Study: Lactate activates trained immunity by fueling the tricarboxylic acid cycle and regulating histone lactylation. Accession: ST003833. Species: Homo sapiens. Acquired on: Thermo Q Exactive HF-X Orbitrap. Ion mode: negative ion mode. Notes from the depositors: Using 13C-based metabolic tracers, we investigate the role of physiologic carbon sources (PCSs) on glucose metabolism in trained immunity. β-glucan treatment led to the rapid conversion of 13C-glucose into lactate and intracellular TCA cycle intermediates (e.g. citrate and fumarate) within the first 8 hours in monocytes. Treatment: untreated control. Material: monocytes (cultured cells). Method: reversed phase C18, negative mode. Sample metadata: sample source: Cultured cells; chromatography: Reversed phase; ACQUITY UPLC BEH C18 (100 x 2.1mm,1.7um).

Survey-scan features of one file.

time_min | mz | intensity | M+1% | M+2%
0.54 | 484.880 | 3.0e3 | - | -
0.55 | 400.101 | 4.8e3 | - | -
0.55 | 483.884 | 2.3e3 | - | -
0.55 | 492.037 | 2.3e3 | - | -
0.56 | 396.073 | 1.3e4 | - | -
0.56 | 452.930 | 1.1e4 | - | -
0.56 | 587.099 | 1.1e4 | - | -
0.56 | 455.021 | 5.8e3 | - | -
0.56 | 474.032 | 5.3e3 | - | -
0.56 | 420.993 | 5.3e3 | - | -
0.56 | 392.909 | 4.5e3 | - | -
0.56 | 459.040 | 4.2e3 | - | -
0.56 | 427.050 | 4.2e3 | - | -
0.56 | 443.045 | 3.6e3 | - | -
0.56 | 473.154 | 3.4e3 | - | -
0.56 | 403.012 | 3.3e3 | - | -
0.56 | 487.034 | 3.3e3 | - | -
0.56 | 391.083 | 2.6e3 | - | -
0.56 | 408.888 | 2.6e3 | - | -
0.56 | 530.015 | 2.6e3 | - | -
0.56 | 464.063 | 2.5e3 | - | -
0.56 | 405.098 | 2.5e3 | - | -
0.56 | 525.026 | 2.4e3 | - | -
0.56 | 508.054 | 2.4e3 | - | -
0.56 | 627.132 | 2.4e3 | - | -
0.56 | 413.051 | 2.3e3 | - | -
0.56 | 454.030 | 2.0e3 | - | -
0.57 | 463.016 | 8.9e3 | - | -
0.57 | 604.036 | 3.1e3 | - | -
0.57 | 539.042 | 2.9e3 | - | -
0.57 | 547.041 | 2.2e3 | - | -
0.57 | 461.011 | 1.8e4 | 13 | -
0.57 | 479.021 | 8.7e3 | 19 | -
0.57 | 443.001 | 7.2e3 | - | -
0.57 | 453.067 | 5.6e3 | - | -
0.57 | 425.010 | 5.2e3 | - | -
0.57 | 417.026 | 3.5e3 | - | -
0.57 | 527.015 | 2.9e3 | - | -
0.57 | 457.604 | 2.9e3 | - | -
0.57 | 411.011 | 2.6e3 | - | -
